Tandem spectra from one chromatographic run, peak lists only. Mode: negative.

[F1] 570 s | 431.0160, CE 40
ion 100.047: 1.00
ion 125.095: 0.27
ion 143.073: 0.68
ion 159.114: 0.08
ion 162.005: 0.73
ion 178.987: 0.88
ion 192.990: 0.51
ion 194.985: 0.44
ion 195.014: 0.09
ion 196.035: 0.23
ion 215.980: 0.81
ion 223.001: 0.70
ion 241.007: 0.20
ion 243.724: 0.09
ion 246.998: 0.88
ion 255.000: 0.07
ion 256.245: 0.12
ion 256.981: 0.89
ion 275.329: 0.62
ion 280.934: 0.20
ion 285.867: 0.11
ion 323.049: 0.88

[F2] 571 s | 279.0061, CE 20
ion 108.039: 0.07
ion 111.992: 0.10
ion 121.031: 0.59
ion 126.069: 0.06
ion 139.950: 0.05
ion 144.989: 1.00
ion 158.847: 0.05
ion 164.911: 0.07
ion 166.992: 0.94
ion 171.918: 0.06
ion 210.997: 0.46
ion 212.190: 0.46
ion 212.220: 0.05
ion 218.990: 0.67
ion 219.010: 0.50
ion 219.968: 0.11
ion 232.046: 0.58
ion 238.069: 0.07
ion 238.994: 0.73
ion 249.934: 0.06
ion 271.778: 0.07
ion 275.269: 0.05

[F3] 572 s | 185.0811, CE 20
ion 100.869: 0.40
ion 112.976: 0.35
ion 119.046: 1.00
ion 124.144: 0.40
ion 128.013: 0.30
ion 130.067: 0.40
ion 136.890: 0.35
ion 147.034: 0.50
ion 160.050: 0.41
ion 164.960: 0.35
ion 171.057: 0.25
ion 171.899: 0.30
ion 182.055: 0.30

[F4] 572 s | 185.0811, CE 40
ion 111.081: 0.04
ion 120.923: 0.06
ion 126.839: 0.03
ion 126.914: 0.07
ion 127.141: 0.04
ion 127.892: 0.10
ion 130.940: 0.08
ion 150.813: 0.03
ion 162.939: 0.08
ion 166.123: 0.06
ion 170.006: 1.00
ion 170.031: 0.11
ion 174.865: 0.05
ion 175.174: 0.04
ion 176.969: 0.07
ion 180.011: 0.17
ion 185.084: 0.03

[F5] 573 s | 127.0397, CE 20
ion 106.078: 0.79
ion 112.963: 0.86
ion 116.060: 0.50
ion 117.907: 1.00
ion 117.922: 0.50
ion 118.050: 0.43
ion 119.048: 0.71
ion 122.069: 0.57
ion 122.086: 0.43
ion 124.121: 0.64

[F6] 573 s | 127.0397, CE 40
ion 100.765: 0.31
ion 101.153: 0.46
ion 101.394: 0.39
ion 104.175: 0.35
ion 108.712: 0.44
ion 110.287: 0.49
ion 113.146: 0.35
ion 114.971: 0.31
ion 117.202: 1.00

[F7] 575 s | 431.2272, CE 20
ion 135.079: 0.53
ion 136.001: 0.09
ion 142.044: 0.10
ion 159.064: 0.50
ion 169.096: 0.51
ion 189.015: 0.89
ion 205.015: 0.61
ion 213.072: 0.64
ion 216.133: 0.38
ion 234.017: 1.00
ion 268.840: 0.17
ion 297.166: 0.62
ion 297.275: 0.48
ion 307.064: 0.21
ion 314.116: 0.43
ion 333.156: 0.09
ion 347.988: 0.41
ion 363.001: 0.67
ion 378.320: 0.10
ion 386.365: 0.15
ion 389.471: 0.18
ion 427.519: 0.09

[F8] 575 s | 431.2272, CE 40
ion 101.909: 0.12
ion 129.023: 0.92
ion 140.997: 1.00
ion 141.023: 0.12
ion 163.076: 0.33
ion 170.925: 0.12
ion 187.034: 0.62
ion 189.002: 0.79
ion 190.992: 0.57
ion 196.810: 0.06
ion 219.010: 0.24
ion 223.983: 0.07
ion 247.823: 0.09
ion 248.014: 0.50
ion 295.905: 0.07
ion 310.323: 0.22
ion 327.086: 0.06
ion 328.924: 0.06
ion 395.802: 0.10
ion 399.282: 0.06
ion 418.132: 0.10
ion 419.225: 0.06

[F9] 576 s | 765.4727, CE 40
ion 111.077: 0.43
ion 113.061: 0.33
ion 137.060: 0.64
ion 213.016: 0.39
ion 227.198: 1.00
ion 251.202: 0.63
ion 266.986: 0.43
ion 285.987: 0.33
ion 330.995: 0.33
ion 356.965: 0.33
ion 411.984: 0.30
ion 459.026: 0.39
ion 460.995: 0.36
ion 499.991: 0.32
ion 500.980: 0.31
ion 513.009: 0.35
ion 521.333: 0.33
ion 625.930: 0.53
ion 647.595: 0.39
ion 663.601: 0.30
ion 689.605: 0.34
ion 705.565: 0.32

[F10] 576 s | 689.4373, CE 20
ion 129.054: 0.19
ion 135.081: 0.24
ion 141.092: 0.29
ion 155.072: 0.33
ion 225.187: 0.53
ion 227.199: 0.20
ion 253.216: 0.27
ion 261.098: 0.31
ion 307.233: 0.26
ion 315.181: 0.17
ion 321.309: 0.26
ion 331.990: 0.17
ion 360.988: 0.19
ion 402.005: 0.22
ion 424.026: 0.19
ion 486.855: 0.19
ion 525.091: 0.21
ion 562.998: 0.29
ion 585.026: 0.18
ion 610.003: 0.20
ion 645.098: 0.22
ion 689.437: 1.00

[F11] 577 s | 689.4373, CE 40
ion 113.062: 0.24
ion 160.984: 0.23
ion 225.185: 1.00
ion 233.001: 0.22
ion 239.001: 0.18
ion 241.013: 0.20
ion 245.081: 0.15
ion 253.218: 0.46
ion 254.225: 0.18
ion 266.986: 0.12
ion 309.003: 0.20
ion 310.976: 0.17
ion 362.988: 0.25
ion 371.992: 0.13
ion 376.985: 0.12
ion 382.990: 0.15
ion 394.974: 0.14
ion 417.982: 0.13
ion 464.082: 0.13
ion 464.990: 0.12
ion 512.093: 0.13
ion 562.996: 0.17

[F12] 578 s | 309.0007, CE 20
ion 105.049: 0.06
ion 112.036: 0.06
ion 127.852: 0.16
ion 128.876: 0.08
ion 132.990: 0.74
ion 148.843: 0.05
ion 150.030: 0.34
ion 167.826: 0.08
ion 190.988: 0.14
ion 199.811: 0.05
ion 204.989: 0.73
ion 212.828: 0.08
ion 215.918: 0.05
ion 219.880: 0.05
ion 225.180: 0.08
ion 236.232: 0.10
ion 255.005: 0.07
ion 263.176: 0.07
ion 267.827: 0.10
ion 268.151: 0.08
ion 288.991: 1.00
ion 307.170: 0.06

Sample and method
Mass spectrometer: Agilent 6560 Ion Mobility
Preparation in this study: Cell lysis, methanol protein precipitation, MTBE liquid-liquid extraction with SPLASH LIPIDOMIX; hydrophobic phase analysed by reversed-phase LC-MS (Hypersil GOLD aQ) on Agilent 6560 ion mobility, negative mode.
Run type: pooled QC
Method: negative mode, DDA, reversed phase lipidomics
Run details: chromatography: Reversed phase; Thermo Hypersil GOLD aQ (100 x 2.1mm,1.9um); material: Kidney
Data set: Hypertonic stress promotes intracellular lipid accumulation via glutamine anaplerosis
Repository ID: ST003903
